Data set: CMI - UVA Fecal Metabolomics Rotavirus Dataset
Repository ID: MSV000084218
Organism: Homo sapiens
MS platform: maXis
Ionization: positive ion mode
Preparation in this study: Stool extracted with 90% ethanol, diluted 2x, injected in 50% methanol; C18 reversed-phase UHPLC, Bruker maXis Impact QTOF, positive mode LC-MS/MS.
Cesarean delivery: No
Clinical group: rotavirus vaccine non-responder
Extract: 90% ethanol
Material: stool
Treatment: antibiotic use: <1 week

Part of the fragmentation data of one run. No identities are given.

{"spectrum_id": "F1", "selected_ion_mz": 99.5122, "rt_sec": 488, "productMz": [98.0062,97.0104,96.9868,88.9935,88.0036,78.9986], "int": [32,100,8,8,53,20]}

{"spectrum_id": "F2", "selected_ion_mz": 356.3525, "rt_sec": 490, "productMz": [356.3500,337.2645,337.1707,330.1697,275.2741,272.0052,207.1806,168.9881,149.0221,145.1645,145.0154,123.1191,114.0904,107.0844,100.0729,97.0999,93.9567,81.0699], "int": [100,21,19,18,19,22,20,19,26,17,17,17,17,17,18,40,24,29]}

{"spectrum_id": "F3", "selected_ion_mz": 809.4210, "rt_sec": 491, "productMz": [496.3135,495.3092,494.2591,338.1088,337.1613,337.1086], "int": [37,100,4,7,4,39]}

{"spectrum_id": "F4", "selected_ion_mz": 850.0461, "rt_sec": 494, "productMz": [850.0459,847.6332,809.0072,808.0012,807.6636,675.9788,543.9645,523.9581,471.9779,451.9561,359.9616,337.1092,317.9426,250.9095,245.9375,236.9584,227.9301,155.0342], "int": [13,9,27,100,6,15,7,6,7,5,6,8,11,10,16,5,11,5]}

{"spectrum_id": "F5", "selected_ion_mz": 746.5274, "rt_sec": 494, "productMz": [743.5836,737.5024,679.4644,621.4180,563.3781,505.3321,448.2992,447.2935,445.2797,389.2551,244.1701,233.1745,186.1246,177.1182,175.1362,157.1023,117.0914,81.0304], "int": [24,20,28,43,32,29,26,59,31,100,25,72,71,22,32,47,65,57]}

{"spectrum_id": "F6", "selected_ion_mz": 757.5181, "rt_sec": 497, "productMz": [757.5182,755.5781,755.5132,728.6650,563.3880,411.3924,411.3603,331.2198,322.2115,244.1672,217.1657,215.1462,186.1243,184.0748,175.1350,165.0898,133.0847,81.0731], "int": [100,5,3,2,5,2,3,2,2,2,2,5,3,3,4,3,2,3]}

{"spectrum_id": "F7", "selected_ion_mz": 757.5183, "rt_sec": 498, "productMz": [757.5168,755.5947,754.5736,754.5085,720.5019,705.4904,563.3750,505.3287,473.3389,448.2938,447.2693,389.2524,227.1252,221.1120,209.0793,207.1191,159.1346,117.0897], "int": [100,6,3,3,2,2,2,4,3,2,3,3,3,3,3,2,3,3]}

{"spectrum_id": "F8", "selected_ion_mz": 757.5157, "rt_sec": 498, "productMz": [757.5186,755.6101,753.6058,722.2603,719.9175,563.3922,411.3645,306.0383,292.8064,291.2188,285.2373,215.1421,186.1269,184.0688,173.0022,157.1022,149.1405,113.0625], "int": [100,8,4,3,3,3,4,3,3,3,3,3,4,6,3,5,3,4]}

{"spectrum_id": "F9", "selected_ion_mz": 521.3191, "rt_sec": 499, "productMz": [521.3213,476.3400,475.3488,468.3348,467.8478,466.3470,406.4093,283.1680,209.1045,200.0656,193.1995,192.0889,189.0777,182.0834,149.9658,101.0603,97.1000,81.0700], "int": [100,7,8,5,8,14,8,5,7,6,6,5,7,5,6,9,10,8]}

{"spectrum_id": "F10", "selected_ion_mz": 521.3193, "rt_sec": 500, "productMz": [521.3191,519.4078,501.4668,481.2468,475.8479,467.8417,466.3316,449.2066,373.1828,363.1255,331.1417,229.2094,227.0176,207.1745,175.0957,175.0276,96.0897,81.0707], "int": [100,13,14,5,5,5,7,5,5,5,5,5,5,5,5,5,7,15]}

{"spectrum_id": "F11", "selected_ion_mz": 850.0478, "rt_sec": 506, "productMz": [850.0485,847.6523,809.0096,808.0038,675.9826,228.9146], "int": [10,4,13,100,7,6]}

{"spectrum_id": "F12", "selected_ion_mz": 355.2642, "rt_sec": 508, "productMz": [355.2672,245.1530,213.1639,199.1503,193.1234,189.1295,185.1331,157.1053,148.1171,147.1164,145.1035,139.0910,132.0824,129.0691,117.0699,107.0843,105.0688,81.0696], "int": [100,12,14,8,8,8,10,14,7,7,12,7,8,8,11,16,9,10]}

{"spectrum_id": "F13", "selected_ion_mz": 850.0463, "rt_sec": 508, "productMz": [850.0367,809.9994,809.0018,807.9979,676.9934,675.9830,543.9512,299.9261,246.9201,245.9388,227.9290,124.0891], "int": [12,4,22,100,5,8,5,4,5,10,6,5]}

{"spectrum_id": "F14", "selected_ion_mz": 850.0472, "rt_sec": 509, "productMz": [850.0582,847.6569,847.5970,809.0087,808.0005,675.9752,543.9581,319.9362,299.9298,254.9744,246.9183,245.9376,227.9275,212.9191,175.9896,167.9391,165.9447], "int": [9,4,5,17,100,18,6,4,5,4,7,13,6,6,5,5,5]}

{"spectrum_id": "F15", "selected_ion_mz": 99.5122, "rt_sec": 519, "productMz": [98.0052,97.0090,94.9427,89.0005,88.0040,87.0030,84.0002,79.9283,78.9978,76.9326], "int": [11,100,6,11,52,5,5,7,16,4]}

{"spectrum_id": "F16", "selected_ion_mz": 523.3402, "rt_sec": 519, "productMz": [523.3406,521.3732,521.3057,502.9317,477.3840,450.8419,415.3776,337.0345,287.0152,231.0410,226.2477,225.0346,219.0939,217.1245,199.0574,159.1143,97.0621,85.0997], "int": [100,3,17,3,2,2,2,2,2,2,2,2,3,3,4,2,3,3]}

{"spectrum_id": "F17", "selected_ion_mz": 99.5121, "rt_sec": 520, "productMz": [98.0067,97.0087,89.0021,88.0037,84.9923,78.9973], "int": [43,100,4,32,5,9]}

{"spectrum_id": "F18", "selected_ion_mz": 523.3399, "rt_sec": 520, "productMz": [523.3418,521.3088,520.4861,502.4713,413.1328,334.1474,323.1430,301.0644,246.1869,236.1807,225.0421,224.0617,181.0887,179.0137,157.0903,109.1029,96.0724,93.0722], "int": [100,18,2,1,1,2,2,2,1,1,1,2,2,1,2,2,1,2]}

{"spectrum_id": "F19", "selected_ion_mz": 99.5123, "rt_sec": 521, "productMz": [98.0047,97.0088,96.0087,91.0097,89.0009,88.0042,83.9960], "int": [13,100,10,7,12,68,8]}

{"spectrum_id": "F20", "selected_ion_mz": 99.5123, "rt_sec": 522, "productMz": [98.0053,97.0098,88.0033,79.9985,79.0309,78.9998], "int": [27,100,30,6,4,13]}

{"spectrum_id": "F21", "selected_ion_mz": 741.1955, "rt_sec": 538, "productMz": [738.5969,737.5861,504.1127,503.1102,415.0384,359.0314,355.0681,344.9760,300.0627,299.0629,281.0514,266.9998,239.0966,225.0430,167.0554,149.0448,147.0656,117.0908], "int": [14,23,13,19,23,30,14,15,26,100,31,12,19,29,28,34,19,22]}

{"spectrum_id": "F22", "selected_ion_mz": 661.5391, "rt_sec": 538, "productMz": [661.5392,659.5207,659.3574,658.4823,607.3896,551.3232,495.2605,439.2047,383.1432,339.1635,327.0763,319.1839,287.2370,137.0659,135.1199,121.1025,118.0840,95.0865], "int": [100,4,3,3,10,5,6,11,8,3,8,9,3,3,2,2,4,3]}

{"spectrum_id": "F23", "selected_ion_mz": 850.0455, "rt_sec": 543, "productMz": [850.0535,809.0016,808.0029,675.9812,563.9679,283.2607,233.1760,195.1493,175.1335,166.1278,157.1219,137.1092,117.0906,115.0754,108.0855,101.0966,99.0804,87.0433], "int": [6,14,100,10,6,9,13,7,18,7,6,10,27,10,15,10,9,9]}

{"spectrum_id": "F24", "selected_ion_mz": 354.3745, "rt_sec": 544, "productMz": [354.3733,352.1394,307.1625,265.2511,247.2234,223.1970,200.1525,184.0722,154.9878,139.9520,127.0135,118.9847,117.0684,109.1038,97.1022,95.0854,88.0776,81.0695], "int": [100,5,4,4,5,5,4,4,5,5,4,4,7,4,6,4,5,5]}

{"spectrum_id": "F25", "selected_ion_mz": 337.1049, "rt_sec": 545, "productMz": [337.1077,321.3261,321.2671,299.8402,277.7025,248.1724,233.0805,223.0663,199.0237,171.9838,171.9640,169.0664,169.0339,130.9987,127.0718,124.1016,113.0587,83.0840], "int": [100,8,7,6,5,4,5,4,5,4,5,5,6,6,4,5,5,10]}

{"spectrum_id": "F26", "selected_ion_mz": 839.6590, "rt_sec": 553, "productMz": [839.6594,837.6407,836.7263,836.0362,835.7005,681.6174,680.6306,557.4055,543.9630,310.3125,310.2834,309.2794,284.2659,283.2632,279.1155,227.2040,155.1036,134.1055], "int": [100,2,3,3,3,3,3,2,3,2,7,7,2,14,2,7,2,2]}

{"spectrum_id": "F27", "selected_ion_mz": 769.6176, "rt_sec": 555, "productMz": [769.6158,767.6001,766.6554,766.6104,765.6713,349.2063,310.2788,309.2805,285.2709,284.2702,283.2679,258.2306,233.1816,194.9964,175.1346,132.1032,115.0785,81.0325], "int": [100,2,1,2,1,2,2,13,2,5,7,1,1,1,2,1,3,2]}

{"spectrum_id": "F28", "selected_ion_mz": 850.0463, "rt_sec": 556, "productMz": [850.0479,846.6404,809.0002,808.0000,675.9829,283.2642,245.9366,228.9100], "int": [9,5,13,100,5,11,9,5]}

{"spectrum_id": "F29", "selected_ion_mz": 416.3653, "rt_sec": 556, "productMz": [416.3667,191.1084,177.0922,152.0814,151.0760,150.0682,123.0802], "int": [100,13,5,8,69,18,8]}

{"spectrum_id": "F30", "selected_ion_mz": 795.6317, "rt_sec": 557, "productMz": [795.6326,793.6778,793.6164,792.6738,791.6767,780.6013,311.2989,310.2818,309.2788,284.2669,283.2661,271.2566,227.2015,165.1049,151.0772,138.1342,99.1143,95.0864], "int": [100,2,2,2,3,1,2,6,12,10,27,2,9,1,2,1,1,2]}

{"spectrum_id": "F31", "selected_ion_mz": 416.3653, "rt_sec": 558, "productMz": [416.3659,205.1227,191.1072,177.0920,152.0799,151.0758,150.0682,123.0802,122.0726], "int": [100,4,15,5,9,79,15,5,6]}

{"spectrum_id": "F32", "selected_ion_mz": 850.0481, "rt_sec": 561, "productMz": [850.0393,846.6382,809.0109,807.9996,695.9855,675.9864,563.9664,543.9675,283.2630,247.9320,246.9210,245.9400,243.9416,228.9100,212.9174,166.1288,164.9642], "int": [5,7,19,100,4,16,5,7,18,6,7,6,6,10,6,4,4]}

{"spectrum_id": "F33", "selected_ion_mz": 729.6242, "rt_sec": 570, "productMz": [727.5972,726.5970,725.5967,310.2844,309.2798], "int": [6,27,10,21,100]}

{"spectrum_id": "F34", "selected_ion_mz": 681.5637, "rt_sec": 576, "productMz": [681.5630,310.2842,309.2800,283.2635], "int": [100,7,38,6]}

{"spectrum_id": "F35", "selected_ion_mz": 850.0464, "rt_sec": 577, "productMz": [850.0455,809.0082,808.0016,675.9825,655.9827,635.9777,543.9626,319.9259,309.2812,299.9351,248.9175,228.9068,227.9247], "int": [7,16,100,12,4,5,5,5,9,5,5,6,12]}

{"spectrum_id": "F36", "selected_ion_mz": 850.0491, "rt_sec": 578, "productMz": [850.0521,809.0064,807.9993,675.9769,543.9556,245.9373,227.9256,175.9887], "int": [8,17,100,11,4,8,5,4]}

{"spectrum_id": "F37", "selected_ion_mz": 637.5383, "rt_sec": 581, "productMz": [637.5397,635.5266,438.2889,357.2850,339.1789,337.1696,309.2804,305.2448,284.2692,283.2655,265.2628,264.2706,224.9467,203.0299,111.0800,97.0643,87.0454,79.0533], "int": [100,2,1,2,4,1,12,2,4,3,1,4,2,1,1,1,2,1]}

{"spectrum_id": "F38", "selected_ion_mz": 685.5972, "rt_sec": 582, "productMz": [683.5688,682.5685,681.5739,310.2824,309.2801], "int": [11,37,6,18,100]}

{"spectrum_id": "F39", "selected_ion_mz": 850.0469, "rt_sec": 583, "productMz": [850.0411,810.0107,809.0074,808.0031,693.9861,675.9783,655.9703,543.9606,319.9317,310.2873,309.2734,307.2658,248.9167,245.9352,228.9105,227.9262], "int": [5,4,19,100,4,18,5,7,6,5,6,4,6,11,6,14]}

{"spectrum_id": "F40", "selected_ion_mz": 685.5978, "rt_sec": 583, "productMz": [683.5737,682.5691,681.5676,310.2834,309.2801,118.0869], "int": [10,31,7,17,100,7]}

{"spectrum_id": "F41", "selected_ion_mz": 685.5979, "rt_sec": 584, "productMz": [683.5673,682.5683,681.5654,311.2897,310.2828,309.2798,118.0846], "int": [10,39,10,4,24,100,4]}

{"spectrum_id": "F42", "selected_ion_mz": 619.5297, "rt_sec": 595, "productMz": [619.5322,617.5181,616.5191,558.0084,477.9842,337.1607,335.1469,305.2482,284.2697,283.2651,243.9457,227.9312,212.9221,176.9853,171.1147,169.9589,137.1387,112.9900], "int": [100,17,5,4,3,4,4,4,4,11,4,4,4,4,3,3,3,4]}
